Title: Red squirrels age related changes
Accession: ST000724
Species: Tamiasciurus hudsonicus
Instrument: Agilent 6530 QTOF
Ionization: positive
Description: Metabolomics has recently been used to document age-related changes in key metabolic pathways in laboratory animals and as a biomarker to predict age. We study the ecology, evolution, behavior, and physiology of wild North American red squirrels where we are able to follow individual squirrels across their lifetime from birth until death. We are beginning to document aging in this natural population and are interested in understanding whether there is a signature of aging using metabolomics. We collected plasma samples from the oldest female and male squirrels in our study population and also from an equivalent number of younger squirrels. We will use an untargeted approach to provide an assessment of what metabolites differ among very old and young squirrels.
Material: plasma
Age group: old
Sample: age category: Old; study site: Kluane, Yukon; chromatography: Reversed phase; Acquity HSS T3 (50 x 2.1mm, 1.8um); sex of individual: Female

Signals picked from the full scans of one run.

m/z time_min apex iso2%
141.958 0.51 6.5e4 -
110.008 0.51 2.5e4 -
147.112 0.53 5.8e4 -
203.223 0.53 3.1e4 -
133.097 0.53 2.7e4 -
146.165 0.53 1.5e5 -
702.864 0.55 5.0e4 -
770.851 0.55 4.3e4 -
838.839 0.55 4.2e4 -
906.826 0.55 2.6e4 -
226.952 0.56 3.7e5 1
90.977 0.56 1.5e5 -
158.964 0.56 1.1e5 1
242.925 0.56 9.4e4 8
430.914 0.56 9.4e4 3
362.926 0.56 7.5e4 -
498.902 0.56 5.2e4 3
566.889 0.56 4.9e4 4
634.876 0.56 4.0e4 -
446.888 0.56 3.0e4 -
378.900 0.56 2.6e4 -
294.939 0.56 2.6e4 -
216.923 0.58 9.8e4 33
232.897 0.58 3.4e4 -
206.893 0.59 2.2e4 -
151.123 0.63 3.8e5 1
76.058 0.63 9.6e4 -
140.047 0.63 6.0e4 -
205.045 0.63 4.6e4 -
198.064 0.63 4.1e4 -
176.081 0.63 3.8e4 -
118.066 0.64 7.9e5 -
61.023 0.64 3.0e5 -
257.126 0.64 1.7e5 -
121.051 0.64 3.2e4 -
193.133 0.65 3.9e5 -
257.144 0.71 5.2e4 -
140.067 0.71 3.7e4 -
193.152 0.72 4.2e4 -
159.011 0.73 5.2e4 -
137.029 0.73 5.0e4 -
215.014 0.76 3.0e4 -
133.034 0.84 2.3e4 -
118.086 0.89 9.2e5 -
72.081 0.89 6.9e5 -
133.032 0.89 2.4e4 -
130.050 0.93 1.1e5 -
204.123 0.93 7.9e4 -
139.050 0.94 3.0e4 -
130.086 0.95 6.3e5 1
348.071 0.95 3.2e4 4
84.081 0.96 5.2e4 -
152.058 0.96 3.0e4 -
150.059 0.99 5.2e5 -
133.033 0.99 8.1e4 -
104.053 0.99 4.7e4 5
318.120 0.99 3.0e4 -
159.018 1.01 6.3e4 -
291.229 1.04 4.0e4 3
146.119 1.04 7.6e5 -
137.047 1.10 4.8e5 -
123.056 1.10 7.7e4 -
159.028 1.10 4.3e4 -
130.053 1.22 7.8e4 -
129.053 1.24 1.0e5 -
290.136 1.24 6.4e4 -
160.097 1.29 5.9e4 -
153.040 1.29 3.4e4 -
182.080 1.34 1.3e6 1
165.054 1.34 2.1e5 -
136.075 1.34 9.8e4 -
298.083 1.36 2.4e4 -
307.083 1.39 2.3e4 -
276.102 1.41 1.7e5 6
132.102 1.54 3.3e6 -
86.097 1.54 1.5e6 -
154.084 1.54 2.7e4 -
291.070 1.62 3.1e4 -
559.152 1.63 4.2e4 6
134.107 1.63 2.1e4 -
218.139 1.65 5.4e4 -
131.075 1.72 1.3e5 -
231.084 1.80 2.4e4 -
268.105 1.82 1.7e5 -
221.092 1.83 2.6e4 40
153.065 1.84 3.6e4 -
284.100 1.87 3.4e4 -
137.046 1.88 6.2e5 1
269.090 1.88 2.4e5 2
537.171 1.88 8.8e4 5
162.059 1.92 7.3e5 5
169.047 2.14 2.2e4 -
209.092 2.24 1.4e5 8
192.066 2.24 3.8e4 3
322.122 2.31 3.6e4 7
173.078 2.33 2.7e4 -
166.052 2.57 3.1e6 1
120.048 2.57 6.7e5 -
149.026 2.57 2.6e4 -
188.033 2.58 3.2e4 -
146.083 2.58 2.8e4 -
232.154 2.84 7.7e4 2
366.126 2.84 2.3e4 -
247.025 2.89 3.9e4 6
180.063 3.04 3.0e4 -
158.081 3.04 2.1e4 -
146.118 3.09 3.6e5 -
100.112 3.09 1.2e5 -
382.180 3.14 3.3e4 9
166.084 3.31 3.0e4 -
461.211 3.38 2.3e4 6
220.118 3.39 1.2e5 2
242.100 3.39 8.1e4 -
169.047 3.62 6.5e4 -
446.130 3.64 2.2e4 7
129.055 3.66 2.9e4 -
227.080 3.68 4.7e4 44
205.097 3.69 2.2e6 42
188.071 3.69 9.9e5 -
189.070 3.69 5.1e5 1
207.219 3.69 6.3e4 -
409.188 3.69 5.7e4 85
215.097 3.84 2.8e4 -
157.083 3.90 2.8e4 -
270.098 3.91 9.3e4 -
220.120 3.95 2.6e5 1
309.059 4.10 8.0e4 4
244.155 4.15 4.6e4 -
247.144 4.20 2.6e4 -
147.058 4.49 3.5e4 -
246.170 4.55 3.0e4 -
298.097 4.57 3.7e4 7
114.092 4.59 2.0e5 -
249.158 4.59 2.6e4 -
136.074 4.60 1.3e5 1
227.175 4.60 3.5e4 -
246.170 4.66 2.9e4 -
261.145 4.71 3.7e4 3
202.048 4.93 2.2e5 1
180.066 4.93 2.1e5 2
105.034 4.93 6.1e4 -
366.126 5.00 2.2e4 7
125.986 5.30 2.9e4 -
261.125 5.36 5.8e4 99
121.051 5.47 1.3e6 -
139.062 5.47 1.2e6 1
206.058 5.48 2.8e4 7
194.085 5.77 3.2e4 -
227.090 6.22 3.6e4 -
209.079 6.46 3.8e4 -
137.060 6.46 2.8e4 7
169.087 6.47 3.2e4 -
251.104 6.61 4.2e4 -
202.144 6.66 6.1e4 2
232.155 6.71 2.1e4 4
274.177 6.74 2.3e4 -
197.116 6.79 8.8e4 1
273.182 6.92 6.7e4 -
349.184 7.16 2.3e4 -
358.180 7.30 2.4e4 7
246.170 7.32 2.3e4 3
216.160 7.35 4.3e4 2
196.095 7.35 2.9e4 3
174.113 7.35 2.6e4 -
242.176 7.46 2.6e5 2
241.105 8.01 7.2e4 -
137.060 8.01 2.2e4 -
517.767 8.04 2.6e4 -
393.210 8.07 2.2e4 4
274.177 8.10 2.5e4 5
251.104 8.31 9.6e4 44
273.086 8.31 4.1e4 44
266.140 8.37 2.5e4 -
197.079 8.47 4.6e4 -
157.086 8.47 2.2e4 -
412.210 8.64 4.0e4 -
434.192 8.64 2.5e4 6
329.140 8.67 6.1e5 3
715.274 8.67 3.3e5 11
283.134 8.67 3.1e5 -
311.129 8.67 2.7e5 3
369.132 8.67 1.7e5 -
285.149 8.67 1.6e5 3
267.139 8.67 9.7e4 3
364.177 8.67 8.0e4 -
343.155 8.67 4.6e4 5
712.263 8.67 4.1e4 -
370.144 8.67 3.4e4 -
265.123 8.67 2.3e4 -
239.143 8.67 3.9e4 -
256.192 8.82 3.2e4 -
331.156 9.08 6.3e4 5
303.160 9.08 4.6e4 4
371.148 9.08 2.6e4 -
745.349 9.72 2.2e4 -
244.191 9.73 6.8e4 2
185.115 10.24 3.6e4 -
211.095 10.95 2.3e5 2
185.117 10.95 2.6e4 -
171.102 10.96 9.1e4 -
223.095 11.14 2.5e4 -
227.126 11.28 3.0e4 -
217.048 11.31 2.4e4 -
281.186 11.54 3.2e4 -
258.207 11.56 3.1e4 -
230.176 11.97 1.3e5 2
258.207 12.02 3.7e4 -
361.141 12.04 2.6e4 -
413.121 12.08 2.2e4 7
215.104 12.86 2.6e4 -
171.138 12.95 4.3e4 2
157.122 12.95 3.1e4 -
118.552 12.95 2.2e4 -
211.131 13.08 2.2e4 -
195.101 13.68 4.7e4 -
267.157 13.70 2.2e4 -
241.142 13.86 8.5e4 3
169.122 13.89 2.1e4 -
225.111 13.93 3.6e4 -
363.218 14.04 9.8e4 6
385.200 14.04 2.7e4 -
211.131 14.10 1.1e5 -
241.142 14.34 5.0e4 -
209.116 14.34 2.5e4 -
139.112 14.41 2.6e4 -
213.147 14.82 2.6e4 -
570.341 14.83 5.7e4 6
192.139 14.84 3.9e4 -
239.126 14.97 6.9e4 -
570.341 15.06 4.5e4 -
255.157 15.27 3.6e4 -
362.254 15.34 3.6e4 5
213.147 15.34 2.5e4 -
158.154 15.44 2.5e4 -
179.107 15.71 4.5e4 -
255.157 15.71 3.1e4 -
277.142 15.93 3.0e4 -
255.160 15.93 2.3e4 -
266.173 16.00 5.4e4 -
244.191 16.00 4.1e4 2
226.180 16.00 2.8e4 -
311.184 16.16 4.4e4 -
228.196 16.30 4.1e4 2
282.205 16.30 3.7e4 -
141.959 16.36 3.9e4 -
451.231 16.58 2.2e4 -
409.164 16.63 2.7e4 -
295.153 16.69 2.6e4 -
175.112 16.83 4.3e4 -
353.231 16.95 4.8e4 5
550.315 17.35 6.0e4 -
333.169 17.47 2.3e4 -
550.315 17.48 6.1e4 -
195.103 17.53 2.6e5 2
167.070 17.53 3.4e4 -
386.291 17.61 2.7e4 5
390.286 17.63 3.0e4 6
550.315 17.71 4.4e4 -
552.330 17.77 2.2e4 9
449.217 17.81 2.1e4 -
279.100 17.83 1.0e5 3
225.092 17.83 4.0e4 -
251.163 17.91 2.1e4 -
550.316 17.94 3.3e5 -
572.297 17.94 7.4e4 -
294.635 17.94 3.8e4 -
405.258 17.97 2.6e4 -
815.336 18.04 2.7e4 -
815.086 18.04 2.4e4 -
550.317 18.09 3.3e5 -
572.298 18.09 8.9e4 -
294.635 18.09 3.9e4 -
239.162 18.15 3.9e4 -
552.330 18.16 1.4e5 6
574.312 18.16 2.6e4 -
295.642 18.16 2.3e4 4
337.106 18.32 3.8e4 -
239.163 18.34 2.2e4 -
550.315 18.51 7.9e4 8
498.289 18.52 3.9e4 11
538.281 18.52 2.3e4 13
459.200 18.58 1.1e5 -
137.060 18.58 5.3e4 2
454.245 18.58 3.5e4 8
460.210 18.58 2.7e4 -
437.200 18.59 1.7e5 -
415.213 18.59 9.8e4 6
432.239 18.59 4.3e4 6
407.242 18.69 2.3e4 11
367.247 18.77 9.1e4 4
580.371 19.01 4.5e4 9
191.180 19.02 2.9e4 -
209.190 19.02 2.2e4 -
249.183 19.03 5.6e4 -
335.221 19.05 3.8e4 -
249.183 19.27 4.8e4 4
191.180 19.28 2.4e4 -
407.242 19.36 3.0e4 -
418.318 19.43 5.2e4 5
258.243 19.48 3.1e4 -
407.241 19.49 3.1e4 -
333.205 19.66 7.5e4 -
534.320 19.67 6.0e4 -
445.332 19.69 6.8e4 6
503.335 19.69 4.4e4 7
311.222 19.73 2.4e4 -
331.189 19.82 8.4e4 -
309.207 19.82 2.9e4 -
534.320 19.83 1.2e5 -
556.302 19.83 2.1e4 -
536.336 19.99 5.5e4 8
558.319 20.00 2.8e4 12
481.355 20.03 5.3e5 6
503.336 20.03 1.9e5 7
983.681 20.03 8.7e4 22
565.307 20.03 2.7e4 9
534.320 20.11 9.3e4 -
556.301 20.11 2.3e4 -
333.205 20.14 2.6e5 -
311.223 20.14 1.1e5 -
293.212 20.14 9.6e4 -
643.419 20.14 2.9e4 12
395.242 20.17 2.6e4 -
281.173 20.20 6.0e4 -
421.257 20.20 2.3e4 -
365.231 20.22 3.7e4 -
643.420 20.23 4.3e4 18
335.221 20.25 2.2e5 -
387.217 20.25 4.6e4 -
295.227 20.25 2.4e4 -
536.336 20.29 4.9e4 -
303.208 20.36 2.4e4 -
409.221 20.42 2.9e4 -
389.231 20.44 2.3e4 -
365.231 20.46 5.7e4 10
347.220 20.46 3.9e4 -
381.262 20.51 8.0e4 4
421.222 20.53 4.4e4 -
179.143 20.54 5.8e4 -
373.275 20.60 2.4e5 4
839.566 20.60 1.7e5 16
431.278 20.60 1.6e5 5
817.583 20.60 1.3e5 15
355.264 20.60 1.1e5 4
426.322 20.60 5.3e4 -
391.285 20.60 3.1e4 -
224.126 20.60 2.8e4 -
897.524 20.60 2.7e4 45
536.336 20.61 7.9e4 -
558.318 20.61 2.1e4 -
349.236 20.64 1.1e5 4
344.280 20.64 2.5e4 5
365.230 20.65 6.4e4 -
311.223 20.71 2.1e4 -
293.212 20.76 2.4e4 -
333.205 20.77 1.5e5 -
538.351 20.80 2.3e4 -
301.142 20.81 9.4e4 -
381.262 20.81 5.9e4 -
279.162 20.81 2.5e4 -
536.335 20.82 4.2e4 -
289.155 20.86 1.3e5 -
267.173 20.86 8.6e4 -
335.127 20.88 3.7e4 -
339.251 20.88 2.1e4 -
301.142 20.97 1.4e5 2
387.216 20.97 5.0e4 -
279.163 20.97 3.5e4 -
125.987 21.00 8.9e4 -
337.234 21.03 2.9e4 11
84.960 21.04 3.5e4 -
391.247 21.07 2.4e4 -
424.342 21.16 3.2e4 7
337.236 21.17 2.3e4 17
333.206 21.18 2.2e4 -
293.210 21.23 3.7e4 -
356.280 21.27 2.9e4 -
391.246 21.27 2.4e4 -
265.178 21.28 3.8e4 -
339.251 21.29 4.5e4 -
347.220 21.34 3.3e5 -
671.450 21.34 3.2e4 16
325.238 21.35 1.0e5 4
349.235 21.35 7.8e4 -
400.343 21.41 9.0e4 4
538.351 21.42 3.1e4 -
379.247 21.47 6.3e4 -
269.209 21.47 3.2e4 -
325.239 21.56 3.9e5 3
182.096 21.56 2.9e4 -
344.279 21.57 2.2e4 -
862.544 21.57 2.1e4 -
349.236 21.57 5.2e5 -
309.243 21.57 2.9e4 -
313.236 21.57 2.2e4 -
347.220 21.58 8.6e5 -
671.451 21.58 1.6e5 10
426.359 21.58 8.8e4 6
307.228 21.58 6.6e4 -
293.212 21.58 4.6e4 -
